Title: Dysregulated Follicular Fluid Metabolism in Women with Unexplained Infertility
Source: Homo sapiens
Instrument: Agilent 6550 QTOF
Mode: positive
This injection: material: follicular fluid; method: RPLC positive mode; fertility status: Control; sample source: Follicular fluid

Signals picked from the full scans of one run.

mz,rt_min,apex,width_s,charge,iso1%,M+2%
352.2078,2.46,4.3e2,19,-,-,-
337.0072,2.46,4.1e2,28,-,-,-
309.1317,2.46,4.0e2,50,-,-,-
153.0641,2.51,7.4e3,17,-,-,-
136.0386,2.51,5.8e3,17,1,11,-
218.1738,2.51,4.3e3,20,-,-,-
154.0493,2.51,3.7e3,17,-,-,-
108.0443,2.51,1.6e3,20,-,-,-
225.1092,2.51,1.5e3,40,-,-,-
133.0645,2.51,1.0e3,91,-,-,-
174.1479,2.51,9.7e2,25,-,-,-
261.1255,2.51,8.1e2,60,-,-,-
274.1633,2.51,7.5e2,69,-,-,-
126.1002,2.51,7.4e2,17,-,-,-
315.1398,2.51,6.6e2,82,-,-,-
175.0865,2.51,5.4e2,60,-,-,-
281.1088,2.51,5.1e2,17,-,-,-
286.1630,2.51,4.3e2,22,-,-,-
176.1243,2.58,1.3e3,20,-,-,-
151.0838,2.58,9.6e2,30,-,-,-
137.0230,2.58,6.6e2,126,-,-,-
168.1060,2.58,6.5e2,38,-,-,-
104.0697,2.58,6.2e2,83,-,-,-
303.2011,2.58,5.3e2,25,-,-,-
265.1061,2.58,4.1e2,23,-,-,-
189.1583,2.63,1.0e4,17,1,11,-
248.1470,2.63,8.4e3,20,1,12,-
153.0892,2.63,2.9e3,47,-,-,-
174.0538,2.63,1.4e3,50,-,-,-
149.0951,2.63,1.2e3,57,-,-,-
301.0776,2.63,1.1e3,23,-,-,-
149.0666,2.63,1.1e3,30,-,-,-
231.1004,2.63,9.8e2,73,-,-,-
154.0888,2.63,9.2e2,44,-,-,-
238.1064,2.63,7.9e2,65,-,-,-
276.1783,2.63,7.2e2,45,-,-,-
233.1491,2.63,7.0e2,19,-,-,-
114.1266,2.63,6.9e2,20,-,-,-
101.0185,2.63,6.7e2,130,-,-,-
230.1372,2.63,5.9e2,46,-,-,-
304.1725,2.63,5.5e2,39,-,-,-
250.1137,2.63,5.4e2,45,-,-,-
324.1520,2.63,5.2e2,28,-,-,-
246.1305,2.63,4.5e2,27,-,-,-
238.0724,2.63,4.1e2,17,-,-,-
256.1143,2.69,3.8e3,20,-,-,-
200.1268,2.69,2.0e3,27,-,-,-
279.0957,2.69,1.3e3,23,-,-,-
287.2422,2.69,1.2e3,23,-,-,-
279.1899,2.69,1.1e3,16,-,-,-
209.1151,2.69,1.1e3,61,-,-,-
133.1326,2.69,9.4e2,13,-,-,-
202.0493,2.69,6.3e2,49,-,-,-
143.0375,2.69,5.8e2,35,-,-,-
178.0631,2.69,5.2e2,34,-,-,-
221.1120,2.69,4.6e2,20,-,-,-
179.0244,2.69,4.0e2,20,-,-,-
251.1587,2.74,9.3e2,23,-,-,-
125.1046,2.74,8.8e2,27,-,-,-
126.0546,2.74,6.9e2,57,-,-,-
353.1028,2.74,6.6e2,23,-,-,-
257.0415,2.74,5.8e2,133,-,-,-
172.0169,2.74,5.8e2,131,-,-,-
199.1791,2.74,4.6e2,13,-,-,-
204.0550,2.74,4.1e2,23,-,-,-
180.0639,2.74,3.6e2,34,-,-,-
145.0488,2.79,1.1e4,17,-,-,-
275.1084,2.79,9.6e3,20,1,12,-
186.0580,2.79,3.4e3,24,-,-,-
112.0759,2.79,2.0e3,30,-,-,-
315.0126,2.79,7.8e2,127,-,-,-
114.9834,2.79,7.2e2,142,-,-,-
117.9947,2.79,5.8e2,106,-,-,-
384.0830,2.79,4.8e2,34,-,-,-
158.9726,2.84,1.6e3,256,-,-,-
253.1257,2.84,1.1e3,27,-,-,-
195.0619,2.84,5.0e2,24,-,-,-
282.1003,2.84,4.2e2,17,-,-,-
255.0470,2.84,4.0e2,49,-,-,-
316.1736,2.90,1.8e3,27,1,23,-
140.0698,2.90,1.6e3,30,-,-,-
199.0003,2.90,1.4e3,179,-,-,-
286.1274,2.90,4.2e2,27,-,-,-
189.9704,2.90,3.9e2,33,-,-,-
240.1570,2.90,3.7e2,37,-,-,-
143.1175,2.97,3.0e3,18,-,-,-
202.1424,2.97,2.5e3,24,-,-,-
181.0949,2.97,1.7e3,30,-,-,-
213.0874,2.97,1.1e3,18,-,-,-
134.0694,2.97,9.4e2,18,-,-,-
154.0857,2.97,8.0e2,21,-,-,-
122.9567,2.97,7.6e2,85,-,-,-
185.0415,2.97,7.2e2,21,-,-,-
244.1038,2.97,5.6e2,55,-,-,-
162.0641,2.97,5.0e2,20,-,-,-
189.9911,2.97,4.9e2,65,-,-,-
225.1468,2.97,4.6e2,41,-,-,-
265.1407,2.97,4.4e2,34,-,-,-
132.8889,2.97,4.3e2,61,-,-,-
235.0735,2.97,3.8e2,46,-,-,-
199.0514,2.97,3.7e2,18,-,-,-
121.1006,3.02,9.5e3,21,1,13,-
196.0955,3.02,2.7e3,18,-,-,-
300.1439,3.02,2.1e3,26,-,-,-
216.1579,3.02,1.8e3,15,-,-,-
233.0804,3.02,1.3e3,18,-,-,-
108.0669,3.02,1.2e3,56,-,-,-
236.1266,3.02,8.3e2,35,-,-,-
179.0211,3.02,7.2e2,18,-,-,-
223.0934,3.02,6.6e2,73,-,-,-
237.1082,3.02,5.4e2,21,-,-,-
301.1425,3.02,5.2e2,15,-,-,-
249.0553,3.02,4.0e2,43,-,-,-
335.0942,3.02,4.0e2,49,-,-,-
244.1523,3.02,3.6e2,61,-,-,-
116.0693,3.09,3.6e3,18,-,-,-
318.1892,3.09,3.3e3,26,1,20,-
229.1397,3.09,2.5e3,18,1,24,-
277.1234,3.09,1.6e3,25,-,-,-
226.1049,3.09,1.0e3,26,-,-,-
178.0850,3.09,9.7e2,26,-,-,-
120.0543,3.09,9.3e2,111,-,-,-
312.1429,3.09,9.2e2,24,-,-,-
187.0129,3.09,8.8e2,14,-,-,-
110.0978,3.09,8.4e2,49,-,-,-
132.0443,3.09,6.9e2,63,-,-,-
225.0660,3.09,4.6e2,24,-,-,-
223.1052,3.09,4.1e2,39,-,-,-
219.0244,3.09,3.9e2,32,-,-,-
139.9874,3.09,3.5e2,21,-,-,-
164.1090,3.09,3.4e2,30,-,-,-
155.0421,3.09,2.8e2,15,-,-,-
128.0700,3.14,5.8e3,15,-,-,-
186.1110,3.14,4.0e3,18,-,-,-
208.0987,3.14,1.9e3,18,-,-,-
259.1135,3.14,8.5e2,59,-,-,-
190.1422,3.14,7.9e2,32,-,-,-
197.0309,3.14,3.9e2,41,-,-,-
310.1265,3.14,3.6e2,18,-,-,-
268.0035,3.14,3.5e2,19,-,-,-
186.1474,3.19,2.3e3,24,-,-,-
130.9956,3.19,4.1e2,39,-,-,-
306.7635,3.19,3.6e2,58,-,-,-
118.1220,3.27,3.8e3,14,-,-,-
100.1115,3.27,6.1e2,29,-,-,-
192.1581,3.34,2.1e3,22,-,-,-
124.1121,3.34,1.8e3,31,-,-,-
197.0046,3.34,1.5e3,170,-,-,-
262.1624,3.34,5.4e2,28,-,-,-
246.1858,3.38,1.9e3,31,-,-,-
184.1684,3.38,1.2e3,17,-,-,-
452.8772,3.38,4.5e2,42,-,-,-
174.1473,3.38,4.3e2,31,-,-,-
147.0430,3.43,1.2e3,26,-,-,-
140.9860,3.43,4.0e2,17,-,-,-
243.9237,3.43,4.0e2,32,-,-,-
142.0853,3.50,4.2e3,31,-,-,-
319.1628,3.50,1.3e3,47,-,-,-
424.6760,3.50,5.0e2,49,-,-,-
157.1006,3.55,5.4e3,13,-,-,-
152.1106,3.55,4.6e2,19,-,-,-
260.1487,3.55,4.2e2,17,-,-,-
316.1736,3.60,2.7e3,29,1,25,-
230.1849,3.60,2.3e3,21,-,-,-
116.1067,3.60,2.1e3,43,-,-,-
113.0232,3.60,6.9e2,168,-,-,-
157.1320,3.60,5.0e2,20,-,-,-
148.0506,3.66,1.1e3,21,-,-,-
283.2613,3.66,8.7e2,128,-,-,-
306.1888,3.66,7.8e2,13,-,-,-
230.1374,3.66,6.8e2,29,-,-,-
165.0630,3.66,5.4e2,34,-,-,-
395.1015,3.66,4.1e2,19,-,-,-
254.8219,3.66,4.0e2,61,-,-,-
129.0683,3.72,1.7e3,130,-,-,-
171.1138,3.72,1.5e3,67,-,-,-
127.1222,3.72,1.5e3,19,-,-,-
201.0727,3.72,1.3e3,26,-,-,-
313.1608,3.72,9.2e2,21,-,-,-
245.1870,3.72,8.8e2,42,-,-,-
268.1020,3.72,7.7e2,32,-,-,-
154.0485,3.72,6.5e2,49,-,-,-
320.2046,3.72,6.4e2,29,-,-,-
214.1414,3.72,4.9e2,21,-,-,-
168.1059,3.72,4.3e2,21,-,-,-
217.1037,3.77,1.1e4,26,-,-,-
249.1438,3.77,4.4e3,19,1,14,-
147.0783,3.77,2.9e3,141,-,-,-
139.0494,3.77,2.7e3,98,-,-,-
136.0614,3.77,2.6e3,65,-,-,-
267.1213,3.77,2.4e3,66,-,-,-
396.0837,3.77,2.0e3,35,-,-,-
148.9439,3.77,1.6e3,256,-,-,-
277.1748,3.77,1.3e3,32,-,-,-
108.0668,3.77,1.3e3,70,-,-,-
189.1259,3.77,1.1e3,72,-,-,-
157.0257,3.77,9.1e2,36,-,-,-
104.0700,3.77,8.0e2,46,-,-,-
263.1591,3.77,6.9e2,14,-,-,-
253.1078,3.77,6.8e2,29,-,-,-
196.1343,3.77,6.4e2,35,-,-,-
209.1518,3.77,6.0e2,21,-,-,-
310.7587,3.77,5.7e2,29,-,-,-
212.0870,3.77,5.7e2,21,-,-,-
274.1989,3.77,4.7e2,19,-,-,-
131.0681,3.84,7.0e3,107,-,-,-
175.0746,3.84,2.2e3,56,-,-,-
230.0798,3.84,2.0e3,103,-,-,-
254.0991,3.84,1.6e3,19,-,-,-
264.1333,3.84,1.5e3,57,-,-,-
301.1454,3.84,1.3e3,33,-,-,-
181.0172,3.84,1.2e3,48,-,-,-
283.1077,3.84,1.2e3,22,-,-,-
255.1172,3.84,1.0e3,41,-,-,-
413.2634,3.84,9.5e2,45,-,-,-
114.0154,3.84,9.4e2,54,-,-,-
100.0390,3.84,9.0e2,62,-,-,-
233.0826,3.84,9.0e2,49,-,-,-
287.1511,3.84,8.1e2,15,-,-,-
150.9417,3.84,7.4e2,42,-,-,-
307.1145,3.84,7.3e2,19,-,-,-
196.0973,3.84,5.7e2,26,-,-,-
362.2164,3.84,5.2e2,40,-,-,-
215.0877,3.91,1.1e4,25,-,-,-
242.1083,3.91,4.6e3,41,-,-,-
371.2349,3.91,2.8e3,41,1,33,-
223.0625,3.91,2.4e3,41,1,27,21
172.0959,3.91,2.1e3,25,-,-,-
226.1306,3.91,1.7e3,33,-,-,-
133.9678,3.91,1.5e3,48,-,-,-
194.0786,3.91,1.4e3,28,-,-,-
341.1096,3.91,1.3e3,33,-,-,-
257.0820,3.91,1.3e3,38,-,-,-
291.0711,3.91,1.1e3,50,-,-,-
156.0324,3.91,9.1e2,41,-,-,-
246.1287,3.91,8.6e2,48,-,-,-
121.0818,3.91,8.0e2,37,-,-,-
292.0508,3.91,8.0e2,25,-,-,-
146.0266,3.91,7.5e2,55,-,-,-
285.1299,3.91,6.4e2,29,-,-,-
344.0917,3.91,6.0e2,22,-,-,-
212.0917,3.91,5.6e2,32,-,-,-
324.1095,3.91,5.5e2,25,-,-,-
192.8436,3.91,4.9e2,48,-,-,-
129.9931,3.98,8.2e3,277,-,-,-
143.0723,3.98,6.3e3,120,-,-,-
183.0682,3.98,5.0e3,41,-,-,-
300.1507,3.98,4.3e3,41,-,-,-
184.0740,3.98,2.6e3,60,-,-,-
318.1891,3.98,2.2e3,36,-,-,-
124.0392,3.98,2.2e3,147,-,-,-
285.1686,3.98,2.2e3,59,-,-,-
143.0440,3.98,2.1e3,62,-,-,-
400.1884,3.98,1.9e3,33,-,-,-
329.1562,3.98,1.8e3,69,-,-,-
191.0699,3.98,1.4e3,25,-,-,-
323.1082,3.98,1.1e3,53,-,-,-
110.1020,3.98,9.8e2,50,-,-,-
263.0561,3.98,8.5e2,22,-,-,-
241.0660,3.98,8.1e2,19,-,-,-
231.0818,3.98,8.0e2,45,-,-,-
256.8182,3.98,7.2e2,33,-,-,-
308.7608,3.98,6.9e2,43,-,-,-
244.1526,3.98,6.3e2,38,-,-,-
311.1477,3.98,5.4e2,29,-,-,-
143.9961,4.04,6.1e3,41,-,-,-
218.1736,4.04,4.6e3,21,-,-,-
140.0544,4.04,3.3e3,50,-,-,-
144.1371,4.04,3.1e3,21,-,-,-
193.0093,4.04,1.3e3,118,-,-,-
213.1099,4.04,1.3e3,41,-,-,-
159.0638,4.04,1.3e3,25,-,-,-
376.2312,4.04,1.1e3,25,-,-,-
291.1360,4.04,1.1e3,60,-,-,-
240.0657,4.04,1.0e3,41,-,-,-
174.0899,4.04,9.8e2,92,-,-,-
235.1311,4.04,8.3e2,38,-,-,-
238.1067,4.04,7.4e2,38,-,-,-
186.0654,4.04,6.7e2,32,-,-,-
298.1067,4.04,6.6e2,36,-,-,-
219.0558,4.04,5.6e2,22,-,-,-
121.1007,4.13,1.2e4,34,-,-,-
209.1359,4.13,8.2e3,34,-,-,-
178.0257,4.13,4.0e3,53,-,-,-
176.0323,4.13,3.5e3,46,-,-,-
181.0841,4.13,2.6e3,94,-,-,-
117.9908,4.13,2.2e3,50,-,-,-
172.0586,4.13,1.7e3,66,-,-,-
119.9879,4.13,1.2e3,41,-,-,-
303.1028,4.13,1.1e3,25,-,-,-
263.1250,4.13,9.5e2,46,-,-,-
102.0532,4.13,9.0e2,26,-,-,-
228.1261,4.13,8.3e2,33,-,-,-
254.1417,4.13,8.0e2,34,-,-,-
151.0376,4.13,7.2e2,43,-,-,-
239.0518,4.13,6.9e2,53,-,-,-
250.1142,4.13,6.7e2,46,-,-,-
319.1336,4.19,1.0e4,11,-,-,-
109.0747,4.19,7.4e3,54,-,-,-
141.0520,4.19,6.0e3,56,-,-,-
155.1056,4.19,5.1e3,89,-,-,-
156.1015,4.19,4.4e3,22,-,-,-
179.0230,4.19,4.1e3,63,-,-,-
184.1322,4.19,3.5e3,30,-,-,-
297.1534,4.19,2.7e3,17,-,-,-
142.0482,4.19,2.7e3,60,-,-,-
309.2364,4.19,2.3e3,38,-,-,-
207.0999,4.19,2.2e3,69,-,-,-
290.1940,4.19,2.0e3,46,-,-,-
118.9907,4.19,1.5e3,62,-,-,-
314.1778,4.19,1.4e3,30,-,-,-
213.1500,4.19,1.4e3,30,-,-,-
391.2816,4.19,1.2e3,103,-,-,-
207.0636,4.19,9.0e2,25,-,-,-
195.0636,4.19,8.8e2,46,-,-,-
224.0968,4.19,8.6e2,43,-,-,-
237.0695,4.19,7.0e2,25,-,-,-
211.1421,4.26,9.0e3,22,-,-,-
280.1167,4.26,5.7e3,16,-,-,-
210.1124,4.26,4.9e3,20,-,-,-
169.0834,4.26,4.8e3,94,-,-,-
199.1295,4.26,3.4e3,25,-,-,-
311.1263,4.26,3.3e3,16,-,-,-
235.0948,4.26,2.9e3,31,-,-,-
345.1535,4.26,2.7e3,20,-,-,-
253.1410,4.26,2.5e3,42,-,-,-
313.1614,4.26,1.7e3,61,-,-,-
129.1014,4.26,1.6e3,34,-,-,-
204.1039,4.26,1.6e3,21,-,-,-
267.0606,4.26,1.5e3,20,-,-,-
346.1545,4.26,1.5e3,25,-,-,-
188.0346,4.26,1.3e3,115,-,-,-
343.1645,4.26,1.3e3,25,-,-,-
319.0833,4.26,9.3e2,22,-,-,-
328.1154,4.26,8.4e2,29,-,-,-
325.2902,4.26,7.1e2,71,-,-,-
209.1632,4.32,8.5e3,16,-,-,-
177.0283,4.32,6.3e3,53,-,-,-
113.0590,4.32,4.0e3,249,-,-,-
168.0645,4.32,3.2e3,25,-,-,-
232.0926,4.32,2.5e3,16,-,-,-
225.1092,4.32,2.5e3,90,-,-,-
369.1858,4.32,2.2e3,61,-,-,-
193.0850,4.32,1.9e3,78,-,-,-
142.0847,4.32,1.8e3,26,-,-,-
199.0938,4.32,1.7e3,60,-,-,-
146.1164,4.32,1.5e3,25,-,-,-
138.0915,4.32,1.4e3,92,-,-,-
216.1250,4.32,1.2e3,20,-,-,-
344.1602,4.32,1.1e3,30,-,-,-
236.0659,4.32,1.0e3,60,-,-,-
224.1271,4.32,1.0e3,41,-,-,-
180.1022,4.32,9.4e2,51,-,-,-
369.3506,4.32,9.2e2,185,-,-,-
337.1617,4.32,7.8e2,20,-,-,-
203.0820,4.32,6.2e2,33,-,-,-
377.0431,4.41,8.5e3,51,1,22,-
133.0843,4.41,8.1e3,34,-,-,-
215.1252,4.41,6.0e3,28,-,-,-
284.2049,4.41,3.4e3,14,-,-,-
191.0289,4.41,3.3e3,17,1,24,-
321.1492,4.41,2.1e3,20,-,-,-
279.1194,4.41,2.0e3,21,-,-,-
120.0454,4.41,1.4e3,37,-,-,-
451.0492,4.41,1.3e3,37,-,-,-
263.0971,4.41,1.1e3,59,-,-,-
143.1066,4.41,9.6e2,37,-,-,-
108.0457,4.41,9.3e2,50,-,-,-
161.0684,4.41,8.5e2,38,-,-,-
354.0693,4.46,1.0e4,42,-,-,-
286.1634,4.46,6.0e3,26,-,-,-
135.0446,4.46,4.8e3,82,-,-,-
316.1737,4.46,3.9e3,20,-,-,-
152.0681,4.46,3.5e3,66,-,-,-
251.1243,4.46,3.4e3,37,-,-,-
147.0443,4.46,3.0e3,96,-,-,-
180.0203,4.46,2.6e3,62,-,-,-
165.0686,4.46,2.3e3,59,-,-,-
222.0299,4.46,2.2e3,22,-,-,-
335.1647,4.46,1.8e3,46,-,-,-
403.1729,4.46,1.6e3,41,-,-,-
274.1627,4.46,1.5e3,34,-,-,-
200.0941,4.46,1.4e3,98,-,-,-
265.0811,4.46,1.1e3,25,-,-,-
168.1378,4.46,1.1e3,34,-,-,-
409.2156,4.46,1.1e3,37,-,-,-
196.1310,4.46,9.2e2,55,-,-,-
173.0115,4.46,8.5e2,101,-,-,-
281.1034,4.55,7.7e3,22,-,-,-
101.0591,4.55,5.2e3,21,-,-,-
448.2307,4.55,4.2e3,37,1,31,-
213.1458,4.55,4.1e3,18,-,-,-
274.1040,4.55,3.9e3,26,-,-,-
331.1635,4.55,3.2e3,29,-,-,-
285.1219,4.55,3.0e3,29,-,-,-
282.1479,4.55,2.6e3,29,-,-,-
291.1938,4.55,2.5e3,26,-,-,-
399.0246,4.55,2.3e3,55,-,-,-
150.0913,4.55,2.1e3,65,-,-,-
351.1534,4.55,2.1e3,47,-,-,-
